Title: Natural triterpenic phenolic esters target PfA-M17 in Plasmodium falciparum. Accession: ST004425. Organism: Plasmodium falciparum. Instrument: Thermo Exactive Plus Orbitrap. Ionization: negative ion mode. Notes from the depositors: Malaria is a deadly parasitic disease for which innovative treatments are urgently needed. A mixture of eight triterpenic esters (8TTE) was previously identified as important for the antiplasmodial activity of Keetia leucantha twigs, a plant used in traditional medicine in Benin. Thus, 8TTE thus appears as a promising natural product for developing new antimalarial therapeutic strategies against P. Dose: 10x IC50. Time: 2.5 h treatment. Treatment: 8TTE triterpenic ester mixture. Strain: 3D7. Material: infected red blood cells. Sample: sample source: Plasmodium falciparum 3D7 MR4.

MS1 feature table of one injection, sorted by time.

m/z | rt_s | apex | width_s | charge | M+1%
96.969 | 282 | 9.5e5 | 11 | - | -
87.045 | 282 | 5.1e6 | 3 | - | -
87.045 | 283 | 5.5e6 | 4 | - | -
87.045 | 287 | 5.4e6 | 4 | 1 | 5
146.045 | 287 | 5.6e5 | 37 | - | -
87.045 | 288 | 5.1e6 | 2 | - | -
141.017 | 288 | 4.0e6 | 3 | - | -
87.045 | 290 | 5.3e6 | 2 | - | -
116.928 | 290 | 1.8e6 | 3 | - | -
87.045 | 291 | 5.5e6 | 2 | - | -
119.035 | 291 | 6.8e5 | 27 | 1 | 5
155.001 | 291 | 5.5e5 | 5 | - | -
87.045 | 293 | 5.4e6 | 6 | - | -
87.045 | 298 | 5.2e6 | 2 | - | -
132.030 | 298 | 5.5e5 | 3 | - | -
119.035 | 299 | 6.9e5 | 6 | - | -
116.928 | 300 | 1.7e6 | 4 | - | -
467.034 | 302 | 2.4e6 | 21 | 1 | 11
290.099 | 302 | 1.3e6 | 20 | 1 | 11
179.056 | 309 | 5.4e6 | 15 | 1 | 7
333.059 | 310 | 2.2e6 | 17 | 1 | 10
217.002 | 310 | 2.1e6 | 82 | - | -
272.088 | 310 | 1.6e6 | 17 | - | -
116.928 | 310 | 1.5e6 | 2 | - | -
155.001 | 313 | 5.7e5 | 27 | - | -
384.098 | 314 | 8.0e5 | 10 | 1 | 16
249.977 | 316 | 7.5e5 | 91 | - | -
425.080 | 317 | 2.4e6 | 15 | 1 | 13
195.046 | 317 | 5.3e5 | 7 | - | -
135.030 | 317 | 1.0e6 | 3 | - | -
323.014 | 317 | 6.0e5 | 26 | - | -
258.038 | 318 | 3.2e6 | 25 | 1 | 7
196.054 | 319 | 3.1e6 | 4 | - | -
141.017 | 322 | 3.6e6 | 4 | - | -
277.053 | 322 | 1.8e6 | 13 | 1 | 9
391.109 | 322 | 1.2e6 | 8 | 1 | 14
437.069 | 322 | 9.0e5 | 10 | 1 | 13
274.104 | 323 | 5.9e5 | 16 | - | -
105.019 | 325 | 6.9e5 | 2 | - | -
174.956 | 325 | 6.4e5 | 14 | - | -
475.124 | 325 | 9.6e5 | 8 | 1 | 17
217.032 | 326 | 6.2e5 | 7 | 1 | 8
155.001 | 326 | 5.6e5 | 5 | - | -
272.053 | 326 | 5.3e5 | 10 | - | -
141.017 | 328 | 4.2e6 | 4 | - | -
176.056 | 328 | 1.3e6 | 3 | - | -
174.956 | 329 | 6.4e5 | 34 | - | -
176.056 | 331 | 1.7e6 | 4 | 1 | 7
155.001 | 331 | 6.8e5 | 5 | - | -
116.928 | 331 | 1.4e6 | 4 | - | -
269.075 | 334 | 7.3e5 | 6 | 1 | 9
272.053 | 335 | 9.1e5 | 16 | 1 | 9
141.017 | 336 | 5.2e6 | 4 | - | -
249.977 | 337 | 8.4e5 | 34 | - | -
267.072 | 343 | 2.5e6 | 13 | 1 | 10
141.017 | 346 | 5.0e6 | 3 | - | -
223.019 | 348 | 8.2e5 | 30 | - | -
141.017 | 349 | 5.4e6 | 4 | - | -
217.002 | 349 | 2.7e6 | 38 | 1 | 7
201.025 | 349 | 7.4e5 | 58 | 1 | 7
141.017 | 351 | 5.4e6 | 5 | 1 | 5
418.832 | 351 | 7.4e5 | 58 | 1 | 6
232.975 | 351 | 6.9e5 | 59 | - | -
155.001 | 353 | 7.6e5 | 29 | 1 | 3
141.017 | 354 | 4.9e6 | 4 | - | -
140.976 | 356 | 8.5e5 | 2 | - | -
160.935 | 358 | 7.3e5 | 11 | - | -
254.958 | 358 | 5.4e5 | 11 | - | -
178.972 | 358 | 3.7e6 | 11 | 1 | 2
216.928 | 360 | 2.6e6 | 14 | - | -
314.905 | 360 | 1.9e6 | 15 | - | -
174.946 | 360 | 1.3e6 | 11 | - | -
412.881 | 361 | 1.5e6 | 29 | - | -
156.990 | 363 | 7.4e5 | 4 | - | -
98.974 | 363 | 7.0e5 | 3 | - | -
194.941 | 364 | 8.2e5 | 6 | - | -
174.956 | 364 | 5.5e5 | 12 | - | -
196.950 | 368 | 1.4e6 | 7 | - | -
96.943 | 368 | 6.2e5 | 4 | - | -
140.976 | 368 | 1.6e6 | 12 | - | -
156.990 | 368 | 1.2e6 | 5 | - | -
96.962 | 368 | 5.9e5 | 2 | - | -
141.017 | 369 | 1.1e6 | 6 | - | -
510.858 | 369 | 8.0e5 | 33 | - | -
174.946 | 369 | 8.3e5 | 22 | - | -
158.925 | 369 | 6.1e5 | 7 | - | -
196.894 | 370 | 1.5e6 | 17 | - | -
195.050 | 371 | 1.2e6 | 27 | - | -
194.949 | 371 | 1.1e6 | 12 | - | -
98.974 | 372 | 1.9e6 | 8 | - | -
116.928 | 372 | 2.3e6 | 19 | - | -
156.990 | 372 | 1.7e6 | 4 | - | -
194.941 | 372 | 1.4e6 | 11 | - | -
141.016 | 372 | 8.3e5 | 4 | - | -
164.071 | 373 | 8.6e5 | 2 | - | -
116.928 | 374 | 2.5e6 | 2 | - | -
216.928 | 374 | 1.0e6 | 8 | - | -
158.925 | 374 | 9.0e5 | 5 | - | -
196.950 | 375 | 2.2e6 | 7 | - | -
178.940 | 375 | 6.5e5 | 11 | - | -
119.035 | 375 | 8.5e5 | 13 | - | -
141.016 | 376 | 7.2e5 | 14 | - | -
292.914 | 376 | 6.7e5 | 9 | - | -
194.941 | 378 | 2.6e6 | 11 | - | -
116.928 | 378 | 2.4e6 | 9 | - | -
292.914 | 378 | 8.8e5 | 2 | - | -
174.956 | 379 | 6.3e5 | 23 | - | -
140.976 | 380 | 2.3e6 | 7 | - | -
178.940 | 380 | 7.6e5 | 5 | - | -
98.973 | 381 | 2.8e6 | 6 | - | -
158.925 | 381 | 1.1e6 | 7 | - | -
262.048 | 382 | 3.8e6 | 8 | 1 | 10
194.950 | 382 | 2.2e6 | 12 | - | -
116.928 | 384 | 2.3e6 | 5 | - | -
140.976 | 385 | 2.9e6 | 7 | - | -
194.941 | 385 | 2.6e6 | 10 | - | -
96.943 | 385 | 1.4e6 | 3 | - | -
194.871 | 385 | 5.2e5 | 15 | - | -
194.965 | 387 | 6.1e5 | 2 | - | -
194.965 | 387 | 5.6e5 | 3 | - | -
98.973 | 388 | 3.4e6 | 5 | - | -
158.925 | 389 | 1.4e6 | 10 | - | -
178.940 | 389 | 9.8e5 | 10 | - | -
139.980 | 389 | 6.1e5 | 8 | - | -
176.939 | 391 | 1.1e6 | 11 | - | -
176.940 | 391 | 8.5e5 | 4 | - | -
194.965 | 391 | 5.5e5 | 3 | - | -
98.973 | 391 | 3.8e6 | 8 | - | -
156.990 | 391 | 3.3e6 | 22 | - | -
174.946 | 391 | 7.3e5 | 3 | - | -
140.976 | 393 | 3.0e6 | 5 | - | -
140.976 | 395 | 3.1e6 | 3 | - | -
292.914 | 395 | 1.4e6 | 12 | - | -
98.973 | 395 | 3.9e6 | 3 | - | -
292.915 | 396 | 1.9e6 | 5 | - | -
194.926 | 396 | 8.1e5 | 3 | - | -
122.966 | 397 | 8.9e5 | 31 | - | -
140.976 | 397 | 3.2e6 | 3 | - | -
141.092 | 397 | 5.3e5 | 23 | - | -
98.973 | 398 | 3.9e6 | 8 | - | -
116.928 | 399 | 2.3e6 | 6 | - | -
132.946 | 399 | 5.5e5 | 10 | - | -
139.980 | 400 | 9.1e5 | 25 | - | -
196.950 | 400 | 4.7e6 | 29 | - | -
176.932 | 400 | 1.3e6 | 5 | - | -
119.035 | 400 | 1.1e6 | 18 | - | -
194.949 | 401 | 3.7e6 | 11 | - | -
176.938 | 401 | 9.6e5 | 11 | - | -
156.990 | 401 | 3.2e6 | 13 | - | -
140.976 | 402 | 3.6e6 | 3 | - | -
116.928 | 403 | 2.1e6 | 3 | - | -
586.853 | 404 | 4.1e6 | 51 | - | -
292.914 | 404 | 1.7e6 | 20 | - | -
98.973 | 405 | 3.9e6 | 3 | - | -
140.976 | 405 | 3.3e6 | 6 | - | -
247.093 | 405 | 1.8e6 | 17 | 1 | 11
220.942 | 405 | 9.1e5 | 37 | - | -
122.966 | 405 | 8.5e5 | 14 | - | -
116.928 | 406 | 2.2e6 | 5 | - | -
293.926 | 406 | 6.9e5 | 51 | - | -
96.996 | 406 | 1.7e6 | 7 | - | -
345.069 | 406 | 9.5e5 | 24 | 1 | 11
194.939 | 407 | 6.1e5 | 10 | - | -
96.983 | 407 | 6.0e5 | 3 | - | -
98.973 | 408 | 3.7e6 | 2 | - | -
96.963 | 408 | 1.3e6 | 2 | - | -
97.973 | 408 | 5.8e5 | 13 | - | -
176.939 | 408 | 8.2e5 | 7 | 1 | 9
194.927 | 408 | 6.2e5 | 3 | - | -
194.965 | 409 | 7.5e5 | 2 | - | -
98.973 | 410 | 3.5e6 | 4 | - | -
140.976 | 410 | 3.4e6 | 6 | - | -
294.927 | 410 | 3.6e6 | 51 | - | -
247.093 | 410 | 1.6e6 | 3 | - | -
392.904 | 410 | 1.2e6 | 55 | - | -
178.940 | 410 | 1.0e6 | 21 | - | -
116.928 | 411 | 1.9e6 | 7 | - | -
684.829 | 412 | 1.2e6 | 49 | - | -
158.925 | 412 | 8.1e5 | 37 | - | -
194.926 | 412 | 5.9e5 | 4 | - | -
178.940 | 413 | 9.4e5 | 15 | - | -
176.938 | 414 | 7.7e5 | 4 | - | -
194.872 | 414 | 7.5e5 | 8 | - | -
304.114 | 414 | 6.3e5 | 21 | - | -
96.980 | 414 | 6.0e5 | 3 | - | -
96.960 | 414 | 5.9e5 | 3 | - | -
194.950 | 415 | 3.6e6 | 19 | - | -
196.950 | 416 | 4.6e6 | 21 | - | -
96.943 | 416 | 1.4e6 | 3 | - | -
194.870 | 416 | 7.0e5 | 5 | - | -
140.976 | 416 | 3.3e6 | 16 | - | -
292.930 | 416 | 1.8e6 | 10 | - | -
119.035 | 416 | 1.2e6 | 7 | - | -
176.056 | 416 | 7.8e5 | 25 | - | -
156.990 | 417 | 2.3e6 | 5 | - | -
292.931 | 417 | 1.7e6 | 10 | - | -
96.967 | 417 | 1.6e6 | 3 | - | -
195.021 | 417 | 7.7e5 | 23 | - | -
194.950 | 417 | 4.1e6 | 6 | - | -
96.995 | 417 | 1.3e6 | 5 | - | -
96.962 | 417 | 1.3e6 | 5 | - | -
96.976 | 417 | 1.1e6 | 3 | - | -
176.939 | 417 | 9.9e5 | 6 | - | -
194.926 | 417 | 5.9e5 | 5 | - | -
194.965 | 417 | 5.4e5 | 3 | - | -
98.973 | 418 | 2.7e6 | 4 | - | -
96.943 | 418 | 1.3e6 | 3 | - | -
194.965 | 421 | 6.4e5 | 3 | - | -
481.090 | 421 | 6.4e5 | 6 | 1 | 17
116.928 | 421 | 1.9e6 | 14 | - | -
383.113 | 421 | 5.3e5 | 5 | 1 | 16
194.942 | 422 | 2.2e6 | 9 | - | -
206.085 | 422 | 1.2e6 | 5 | 1 | 8
429.057 | 422 | 9.4e5 | 7 | 1 | 12
423.091 | 423 | 1.6e6 | 6 | 1 | 17
325.114 | 423 | 1.4e6 | 6 | 1 | 15
141.016 | 423 | 8.4e5 | 15 | - | -
141.092 | 423 | 5.4e5 | 18 | - | -
132.946 | 424 | 5.6e5 | 19 | - | -
96.977 | 424 | 5.4e5 | 2 | - | -
96.943 | 424 | 1.0e6 | 5 | - | -
156.990 | 426 | 1.6e6 | 5 | - | -
216.928 | 426 | 1.1e6 | 25 | - | -
96.976 | 426 | 5.8e5 | 5 | - | -
96.943 | 426 | 5.3e5 | 3 | - | -
176.056 | 426 | 5.8e5 | 9 | - | -
141.016 | 428 | 1.1e6 | 3 | - | -
650.929 | 428 | 5.6e5 | 12 | - | -
196.894 | 429 | 1.4e6 | 7 | - | -
552.952 | 430 | 1.3e6 | 12 | 1 | 8
220.942 | 430 | 1.1e6 | 23 | - | -
122.966 | 430 | 9.5e5 | 18 | - | -
130.944 | 430 | 6.4e5 | 15 | - | -
156.990 | 431 | 1.4e6 | 11 | - | -
140.976 | 432 | 3.4e6 | 7 | - | -
116.928 | 432 | 1.7e6 | 5 | - | -
196.894 | 433 | 1.5e6 | 5 | - | -
96.943 | 433 | 6.2e5 | 5 | - | -
96.996 | 433 | 5.3e5 | 2 | - | -
119.035 | 435 | 1.2e6 | 6 | - | -
196.894 | 436 | 1.2e6 | 12 | - | -
122.966 | 436 | 1.1e6 | 6 | - | -
141.016 | 436 | 1.7e6 | 10 | - | -
220.942 | 437 | 1.2e6 | 5 | - | -
174.946 | 438 | 7.3e5 | 7 | - | -
119.035 | 439 | 1.4e6 | 2 | - | -
122.966 | 439 | 1.2e6 | 3 | - | -
140.976 | 439 | 3.9e6 | 9 | - | -
103.040 | 439 | 6.3e5 | 24 | - | -
220.942 | 440 | 1.2e6 | 11 | - | -
139.980 | 440 | 8.9e5 | 4 | - | -
119.035 | 440 | 1.4e6 | 17 | - | -
174.946 | 440 | 7.5e5 | 2 | - | -
98.974 | 441 | 1.3e6 | 8 | - | -
122.966 | 442 | 1.1e6 | 13 | - | -
216.928 | 443 | 2.2e6 | 23 | - | -
314.905 | 443 | 1.4e6 | 21 | - | -
160.935 | 443 | 6.9e5 | 30 | - | -
178.972 | 445 | 2.8e6 | 30 | - | -
174.946 | 445 | 8.4e5 | 16 | - | -
286.165 | 447 | 6.7e5 | 5 | 1 | 16
245.042 | 448 | 1.4e6 | 35 | 1 | 7
226.144 | 448 | 5.9e5 | 46 | - | -
202.144 | 448 | 6.3e5 | 15 | 1 | 12
372.080 | 449 | 8.1e5 | 8 | 1 | 12
304.229 | 449 | 8.0e5 | 15 | 1 | 15
116.928 | 450 | 1.7e6 | 5 | - | -
103.040 | 450 | 1.5e6 | 5 | 1 | 5
193.035 | 450 | 9.4e5 | 11 | 1 | 8
211.001 | 450 | 5.8e5 | 11 | 1 | 7
274.104 | 450 | 2.7e6 | 8 | 1 | 11
140.976 | 450 | 2.2e6 | 3 | - | -
161.046 | 450 | 9.9e5 | 4 | 1 | 8
261.028 | 450 | 9.7e5 | 9 | 1 | 6
158.118 | 450 | 8.5e5 | 22 | 1 | 10
236.077 | 450 | 6.9e5 | 8 | 1 | 9
89.024 | 451 | 9.3e5 | 14 | 1 | 4
110.975 | 451 | 8.3e5 | 9 | - | -
130.944 | 451 | 7.7e5 | 30 | - | -
484.986 | 451 | 7.2e5 | 7 | 1 | 9
141.092 | 451 | 5.5e5 | 28 | - | -
234.975 | 451 | 5.2e5 | 13 | - | -
387.009 | 451 | 4.3e6 | 8 | 1 | 7
349.053 | 451 | 1.1e6 | 7 | 1 | 11
121.031 | 451 | 5.6e5 | 23 | - | -
204.123 | 453 | 7.8e5 | 9 | 1 | 11
153.103 | 454 | 8.6e5 | 8 | 1 | 10
155.001 | 454 | 5.5e5 | 21 | - | -
141.017 | 454 | 4.2e6 | 6 | - | -
402.091 | 454 | 2.2e6 | 8 | 1 | 13
217.002 | 456 | 1.4e6 | 20 | - | -
326.988 | 457 | 2.2e6 | 8 | 1 | 6
285.254 | 458 | 6.3e5 | 4 | 1 | 16
132.946 | 459 | 1.6e6 | 3 | - | -
150.056 | 459 | 9.9e5 | 5 | 1 | 8
288.217 | 459 | 7.1e5 | 5 | 1 | 16
289.213 | 460 | 1.3e6 | 5 | 1 | 13
264.173 | 460 | 1.0e6 | 5 | 1 | 14
134.894 | 461 | 9.7e5 | 7 | - | -
134.943 | 461 | 1.3e6 | 5 | - | -
153.868 | 461 | 8.0e5 | 5 | - | -
156.925 | 463 | 5.6e5 | 8 | - | -
154.928 | 463 | 1.7e6 | 7 | - | -
272.088 | 464 | 2.0e6 | 7 | 1 | 11
132.946 | 464 | 4.7e6 | 2 | - | -
134.943 | 464 | 1.5e6 | 5 | - | -
92.928 | 464 | 6.7e5 | 14 | - | -
216.092 | 465 | 6.7e5 | 10 | 1 | 11
202.094 | 466 | 5.3e6 | 54 | - | -
132.946 | 466 | 5.0e6 | 9 | - | -
214.113 | 466 | 4.1e6 | 6 | 1 | 10
319.043 | 466 | 2.4e6 | 5 | 1 | 9
229.082 | 466 | 8.2e5 | 19 | 1 | 12
144.035 | 466 | 5.4e5 | 5 | - | -
265.168 | 466 | 3.4e6 | 6 | 1 | 12
228.964 | 466 | 1.0e6 | 7 | 1 | 2
204.091 | 466 | 9.5e5 | 53 | - | -
268.983 | 467 | 4.7e6 | 5 | 1 | 4
316.215 | 467 | 5.9e5 | 5 | 1 | 21
326.064 | 467 | 5.5e5 | 3 | - | -
206.982 | 467 | 2.5e6 | 6 | 1 | 3
172.009 | 467 | 2.5e6 | 6 | - | -
177.040 | 467 | 1.2e6 | 22 | - | -
201.801 | 467 | 9.9e5 | 4 | - | -
282.989 | 467 | 7.8e5 | 4 | 1 | 5
87.045 | 468 | 5.2e6 | 2 | - | -
343.019 | 468 | 3.8e6 | 5 | 1 | 8
250.157 | 468 | 1.1e6 | 5 | 1 | 12
286.134 | 468 | 6.3e5 | 4 | 1 | 13
270.139 | 469 | 8.9e5 | 5 | 1 | 14
87.045 | 469 | 4.7e6 | 3 | - | -
96.969 | 469 | 3.8e6 | 4 | - | -
174.956 | 469 | 8.1e5 | 7 | - | -
171.002 | 469 | 6.8e5 | 6 | - | -
326.064 | 470 | 1.0e6 | 5 | 1 | 12
89.024 | 470 | 1.0e6 | 2 | - | -
171.010 | 470 | 6.1e5 | 5 | 1 | 12
119.035 | 471 | 8.1e5 | 3 | - | -
229.011 | 472 | 4.8e6 | 8 | 1 | 6
87.045 | 472 | 4.7e6 | 4 | - | -
125.001 | 472 | 6.7e5 | 2 | - | -
177.040 | 473 | 1.6e6 | 9 | 1 | 6
126.998 | 473 | 9.9e5 | 2 | - | -
289.032 | 474 | 1.3e6 | 4 | 1 | 8
125.001 | 474 | 4.3e6 | 3 | - | -
87.045 | 474 | 4.0e6 | 3 | - | -
195.810 | 474 | 1.3e6 | 3 | - | -
199.804 | 474 | 8.4e5 | 5 | - | -
90.027 | 475 | 4.3e6 | 4 | 1 | 1
322.044 | 475 | 1.0e6 | 5 | 1 | 9
147.049 | 475 | 8.8e5 | 3 | 1 | 3
96.969 | 476 | 2.6e6 | 3 | - | -
125.001 | 476 | 4.9e6 | 4 | 1 | 4
90.027 | 476 | 4.4e6 | 2 | 1 | 1
96.969 | 477 | 2.9e6 | 5 | - | -
147.049 | 477 | 7.7e5 | 4 | - | -
226.144 | 477 | 6.3e5 | 4 | - | -
259.021 | 477 | 3.8e6 | 5 | 1 | 7
119.035 | 478 | 7.8e5 | 2 | - | -
96.969 | 480 | 2.0e6 | 7 | - | -
260.088 | 480 | 6.5e5 | 6 | 1 | 11
92.928 | 480 | 6.2e5 | 7 | - | -
290.087 | 480 | 5.9e5 | 8 | 1 | 10
87.045 | 481 | 4.0e6 | 4 | - | -
260.153 | 484 | 3.8e6 | 20 | - | -
233.077 | 485 | 2.5e6 | 6 | 1 | 8
157.025 | 486 | 4.1e6 | 2 | - | -
89.024 | 486 | 3.7e6 | 4 | - | -
203.067 | 486 | 1.3e6 | 6 | 1 | 8
239.043 | 486 | 5.7e5 | 7 | 1 | 8
157.025 | 487 | 5.3e6 | 4 | 1 | 5
113.035 | 487 | 6.1e5 | 5 | 1 | 5
110.985 | 489 | 7.9e5 | 2 | - | -
128.035 | 489 | 7.8e5 | 2 | - | -
211.001 | 490 | 3.4e6 | 6 | 1 | 6
246.977 | 490 | 3.2e6 | 5 | 1 | 6
144.030 | 490 | 1.6e6 | 2 | - | -
126.019 | 490 | 9.2e5 | 2 | - | -
370.009 | 490 | 2.7e6 | 5 | 1 | 12
195.810 | 491 | 2.9e6 | 4 | 1 | 2
141.017 | 491 | 1.1e6 | 2 | - | -
129.038 | 491 | 9.7e5 | 2 | - | -
197.807 | 492 | 3.6e6 | 5 | - | -
199.804 | 492 | 1.6e6 | 5 | 1 | 2
122.976 | 492 | 7.7e5 | 11 | - | -
148.958 | 492 | 5.4e5 | 4 | - | -
155.001 | 493 | 2.8e6 | 8 | 1 | 3
334.033 | 493 | 2.7e6 | 6 | 1 | 11
146.961 | 493 | 1.6e6 | 8 | - | -
226.144 | 493 | 1.1e6 | 44 | - | -
180.006 | 493 | 2.2e6 | 5 | 1 | 5
145.033 | 493 | 1.6e6 | 5 | 1 | 2
171.006 | 493 | 1.3e6 | 13 | 1 | 3
119.035 | 493 | 9.9e5 | 34 | - | -
222.977 | 493 | 5.4e5 | 5 | - | -
240.027 | 494 | 1.6e6 | 4 | 1 | 7
256.022 | 494 | 7.2e5 | 5 | 1 | 5
257.077 | 494 | 6.4e5 | 3 | 1 | 8
168.943 | 494 | 5.9e5 | 7 | - | -
134.894 | 495 | 1.5e6 | 19 | - | -
